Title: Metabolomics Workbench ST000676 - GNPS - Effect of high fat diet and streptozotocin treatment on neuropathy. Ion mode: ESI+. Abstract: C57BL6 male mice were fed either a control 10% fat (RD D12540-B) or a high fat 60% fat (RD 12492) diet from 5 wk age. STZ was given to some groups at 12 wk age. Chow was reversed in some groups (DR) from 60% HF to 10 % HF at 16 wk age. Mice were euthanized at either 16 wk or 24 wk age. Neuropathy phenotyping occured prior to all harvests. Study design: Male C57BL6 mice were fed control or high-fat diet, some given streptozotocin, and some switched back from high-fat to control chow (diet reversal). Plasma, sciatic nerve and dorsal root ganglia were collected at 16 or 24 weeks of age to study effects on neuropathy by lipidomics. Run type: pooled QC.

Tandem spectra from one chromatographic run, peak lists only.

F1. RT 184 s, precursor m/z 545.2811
msms = [(165.027,3),(183.041,15),(229.002,35),(435.172,100),(545.282,76)]

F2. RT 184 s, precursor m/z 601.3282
msms = [(71.063,36),(583.464,21),(584.399,7),(601.330,100)]

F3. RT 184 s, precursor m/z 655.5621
msms = [(59.063,9),(219.178,2),(525.186,3),(526.184,2),(526.200,2),(581.234,4),(582.246,18),(582.269,2),(620.305,1),(637.310,3),(638.308,45),(638.342,22),(655.565,100)]

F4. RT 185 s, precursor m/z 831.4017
msms = [(184.078,6),(301.138,11),(553.258,100),(813.561,8),(814.345,4),(831.398,24)]

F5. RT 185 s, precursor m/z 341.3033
msms = [(59.062,100),(142.097,40),(153.071,31),(165.070,54),(167.082,32),(215.030,74),(228.096,51),(229.044,38),(233.031,13),(263.241,20),(281.247,56),(323.221,30),(341.299,85)]

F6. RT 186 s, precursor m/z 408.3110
msms = [(94.025,5),(113.132,5),(149.023,80),(167.036,22),(195.119,6),(195.132,3),(221.171,30),(222.183,17),(236.160,5),(248.167,14),(250.176,45),(261.139,6),(266.174,21),(279.150,7),(362.291,22),(391.284,100),(391.337,19),(391.354,8),(406.286,7)]

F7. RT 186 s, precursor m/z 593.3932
msms = [(59.064,5),(280.235,4),(292.242,2),(297.244,1),(307.106,5),(315.347,1),(339.241,2),(363.174,12),(417.388,1),(419.241,5),(464.346,2),(475.298,9),(521.426,2),(539.454,2),(540.450,6),(557.360,1),(557.405,1),(557.456,1),(558.448,10),(558.476,10),(575.469,6),(575.484,1),(576.398,1),(576.470,28),(576.511,1),(593.389,100)]

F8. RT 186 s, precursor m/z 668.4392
msms = [(59.061,3),(310.218,9),(650.155,6),(668.431,100)]

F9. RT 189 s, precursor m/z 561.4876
msms = [(279.229,1),(405.374,1),(561.488,100)]

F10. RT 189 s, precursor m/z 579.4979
msms = [(301.143,100),(561.482,11),(561.522,4),(579.496,27)]

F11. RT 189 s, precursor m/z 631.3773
msms = [(59.063,5),(59.082,1),(455.383,7),(571.248,11),(571.270,3),(631.371,100)]

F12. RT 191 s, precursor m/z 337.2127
msms = [(59.062,100),(279.098,23),(337.215,59)]

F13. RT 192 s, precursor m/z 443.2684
msms = [(309.212,50),(323.228,100),(327.221,3),(383.249,33),(443.270,65)]

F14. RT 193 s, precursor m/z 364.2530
msms = [(57.075,4),(96.091,3),(253.249,9),(254.265,4),(255.256,18),(273.269,8),(323.227,78),(327.295,10),(328.294,16),(329.298,100),(341.243,4),(346.304,14),(347.307,67),(364.250,16)]

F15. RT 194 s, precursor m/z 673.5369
msms = [(329.243,100),(367.284,16),(389.263,6),(613.500,5),(673.538,84)]

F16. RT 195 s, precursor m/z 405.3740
msms = [(323.228,100),(345.214,23),(364.259,11),(405.371,30)]

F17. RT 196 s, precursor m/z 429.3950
msms = [(59.062,13),(97.102,10),(109.105,5),(149.101,7),(165.089,100),(281.250,49),(309.247,8),(328.208,11),(345.162,11),(373.200,11),(388.225,21),(394.374,33),(411.317,3),(411.340,3),(429.394,44)]

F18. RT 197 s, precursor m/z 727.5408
msms = [(309.206,12),(323.227,9),(443.268,18),(607.497,16),(667.520,100)]

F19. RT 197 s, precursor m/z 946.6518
msms = [(602.358,100),(946.658,30)]

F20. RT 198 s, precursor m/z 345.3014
msms = [(57.078,4),(67.054,4),(71.086,8),(81.069,4),(95.081,5),(98.984,3),(123.113,6),(216.021,8),(253.249,21),(253.265,12),(262.992,4),(271.261,11),(277.216,7),(285.160,4),(285.170,19),(285.290,6),(285.299,3),(304.144,3),(309.236,4),(327.220,5),(327.294,100),(328.084,64),(328.186,6),(328.206,5),(345.297,60)]

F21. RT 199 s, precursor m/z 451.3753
msms = [(59.064,10),(60.066,2),(60.083,1),(88.112,2),(349.246,1),(350.248,1),(389.249,1),(391.243,1),(415.355,1),(416.339,1),(416.353,5),(416.373,1),(433.354,3),(433.376,2),(434.361,4),(451.373,100)]

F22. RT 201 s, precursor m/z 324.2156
msms = [(113.035,6),(149.023,100),(162.121,9),(205.085,32),(242.245,7),(279.154,34),(279.166,51),(282.182,15),(289.158,12),(289.173,11),(307.270,12)]

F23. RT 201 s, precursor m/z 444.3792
msms = [(59.062,37),(88.113,1),(279.229,3),(307.302,3),(310.215,13),(315.181,3),(323.223,5),(324.227,22),(324.239,7),(342.235,4),(363.367,3),(381.372,11),(384.166,8),(384.253,7),(384.264,3),(409.363,13),(425.977,3),(427.366,4),(427.389,4),(444.383,100)]

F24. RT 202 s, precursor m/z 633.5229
msms = [(59.062,5),(59.069,1),(102.128,1),(123.082,1),(219.180,1),(301.150,5),(349.242,1),(355.258,6),(355.279,5),(498.151,2),(498.168,1),(529.152,3),(571.175,1),(571.193,5),(571.358,3),(573.139,1),(573.383,2),(573.420,2),(575.403,2),(597.389,2),(597.446,1),(616.152,6),(616.172,5),(616.194,7),(633.514,100)]

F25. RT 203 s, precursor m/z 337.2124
msms = [(59.063,100),(337.213,76)]

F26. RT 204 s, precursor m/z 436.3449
msms = [(59.066,2),(71.085,2),(88.116,4),(149.022,51),(167.035,10),(279.159,13),(377.120,19),(377.140,3),(391.283,59),(401.336,3),(419.361,5),(436.346,100)]

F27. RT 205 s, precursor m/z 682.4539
msms = [(59.065,7),(118.121,1),(119.084,2),(133.065,1),(279.119,1),(608.290,1),(637.339,22),(637.379,2),(665.342,10),(665.456,1),(673.978,5),(682.459,100)]

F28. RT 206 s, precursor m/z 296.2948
msms = [(121.029,3),(149.023,100),(205.087,19),(279.160,22),(296.295,16)]

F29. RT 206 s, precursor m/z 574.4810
msms = [(149.022,43),(205.085,37),(277.213,9),(279.136,3),(279.159,80),(279.241,9),(296.187,7),(539.446,4),(557.414,4),(557.460,50),(557.491,2),(574.473,100)]

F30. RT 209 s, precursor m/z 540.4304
msms = [(121.102,2),(163.112,7),(165.091,8),(165.099,3),(189.158,3),(191.104,18),(207.097,5),(211.098,2),(221.223,2),(225.187,4),(235.094,9),(243.200,7),(251.199,8),(251.213,3),(253.108,20),(271.117,7),(279.242,3),(403.302,16),(487.396,2),(505.371,5),(505.405,6),(505.433,7),(523.402,70),(523.445,4),(540.429,100)]

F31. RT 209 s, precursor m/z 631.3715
msms = [(59.062,1),(101.107,4),(119.083,2),(219.173,33),(263.134,1),(532.276,3),(569.170,2),(571.289,2),(571.376,2),(587.116,2),(595.403,6),(599.431,4),(599.507,2),(613.466,3),(631.373,100)]

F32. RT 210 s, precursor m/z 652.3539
msms = [(59.062,2),(88.112,9),(261.112,3),(592.385,3),(592.402,3),(592.452,3),(596.280,1),(635.346,3),(652.356,100)]

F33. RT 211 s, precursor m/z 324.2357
msms = [(69.072,2),(84.089,1),(112.075,19),(123.115,4),(146.062,13),(149.024,6),(179.184,3),(205.087,2),(240.142,1),(264.277,3),(279.153,2),(279.164,1),(324.236,100)]

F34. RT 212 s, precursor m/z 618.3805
msms = [(88.114,11),(216.103,1),(340.339,3),(414.279,2),(455.383,1),(531.281,4),(559.162,1),(618.384,100)]

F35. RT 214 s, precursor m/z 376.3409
msms = [(57.073,4),(71.087,3),(88.114,4),(97.066,4),(133.087,8),(183.209,5),(256.964,12),(267.265,15),(285.278,4),(315.297,4),(341.197,6),(341.305,100),(359.214,6),(359.317,76),(376.336,62)]

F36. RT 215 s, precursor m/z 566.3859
msms = [(119.082,11),(149.018,3),(177.087,5),(235.153,3),(235.197,5),(251.193,8),(251.207,4),(311.290,13),(468.148,4),(513.418,3),(513.438,7),(531.411,3),(531.432,13),(548.375,87),(548.417,5),(548.455,5),(549.342,5),(549.364,32),(549.445,65),(566.384,100)]

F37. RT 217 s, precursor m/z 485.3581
msms = [(71.061,1),(175.071,1),(201.133,1),(212.241,2),(274.274,6),(468.390,2),(485.359,100)]

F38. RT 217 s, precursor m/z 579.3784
msms = [(301.143,100),(561.497,17)]

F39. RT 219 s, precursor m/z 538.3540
msms = [(104.109,15),(119.088,9),(135.087,9),(177.090,29),(184.072,14),(193.155,3),(235.175,16),(237.178,5),(253.175,7),(323.252,6),(369.237,4),(387.250,62),(404.305,9),(444.358,9),(480.261,28),(503.376,7),(521.330,25),(538.351,100)]

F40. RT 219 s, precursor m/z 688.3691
msms = [(105.071,3),(119.049,3),(149.018,7),(247.070,2),(249.117,4),(261.157,5),(279.154,6),(280.171,4),(281.166,4),(285.173,4),(391.278,22),(392.291,14),(393.289,13),(397.212,3),(411.192,2),(413.226,5),(431.229,25),(503.302,5),(511.242,4),(549.247,3),(549.281,9),(551.274,11),(551.304,14),(653.463,9),(671.338,45),(671.518,3),(686.173,5),(688.367,100)]

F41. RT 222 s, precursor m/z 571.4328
msms = [(85.101,2),(120.089,1),(273.182,2),(293.218,3),(301.269,4),(321.243,6),(413.270,16),(433.331,4),(451.353,7),(490.445,1),(490.478,6),(500.460,3),(508.482,11),(511.310,3),(511.387,7),(535.451,1),(536.482,7),(554.459,1),(554.485,4),(562.902,1),(562.929,7),(571.429,100)]

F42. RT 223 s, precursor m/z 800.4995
msms = [(59.064,3),(113.132,1),(149.023,8),(150.025,3),(167.034,2),(184.072,3),(279.155,2),(391.286,18),(392.288,40),(393.295,22),(408.311,5),(623.498,2),(740.315,2),(765.402,1),(782.533,10),(782.614,2),(800.501,100)]

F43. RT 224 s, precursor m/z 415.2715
msms = [(119.086,13),(135.082,1),(303.147,6),(415.275,100)]

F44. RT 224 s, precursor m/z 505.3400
msms = [(59.063,25),(80.052,3),(89.058,8),(133.086,11),(177.113,13),(341.344,3),(362.221,9),(445.356,14),(496.858,28),(496.889,52),(505.345,100)]

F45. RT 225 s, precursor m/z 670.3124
msms = [(541.166,8),(597.222,35),(653.283,100),(653.309,38),(653.372,29),(670.316,35)]

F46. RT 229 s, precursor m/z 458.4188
msms = [(59.063,26),(88.113,77),(89.059,6),(207.208,6),(315.178,14),(398.299,67),(423.306,8),(423.335,16),(441.321,86),(441.378,29),(458.425,100)]

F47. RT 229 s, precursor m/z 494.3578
msms = [(102.124,2),(103.085,1),(103.130,2),(104.074,1),(104.085,1),(132.133,1),(137.134,1),(168.002,1),(239.145,1),(295.223,1),(322.346,14),(325.223,2),(330.166,1),(340.359,13),(374.271,1),(393.294,1),(399.068,2),(420.343,2),(459.362,1),(476.203,1),(476.233,5),(476.264,1),(476.353,13),(477.384,1),(477.407,1),(477.428,1),(492.786,1),(494.362,100)]

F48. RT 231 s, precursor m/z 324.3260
msms = [(57.069,2),(86.101,2),(113.059,2),(149.023,27),(205.088,14),(279.149,16),(279.166,5),(307.175,2),(307.193,3),(307.249,5),(324.326,100)]

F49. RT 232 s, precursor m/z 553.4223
msms = [(59.063,15),(59.070,3),(499.456,4),(517.461,2),(553.416,100)]

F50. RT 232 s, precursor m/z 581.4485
msms = [(119.085,26),(120.092,9),(301.147,15),(302.135,13),(303.141,20),(444.283,16),(527.472,4),(545.497,26),(564.375,100),(564.399,31)]

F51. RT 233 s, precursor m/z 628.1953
msms = [(207.033,6),(223.064,19),(241.071,4),(267.001,17),(281.052,16),(297.084,6),(341.019,15),(355.071,72),(371.102,100),(429.092,16),(445.123,28),(593.155,10),(611.168,6),(628.194,88)]
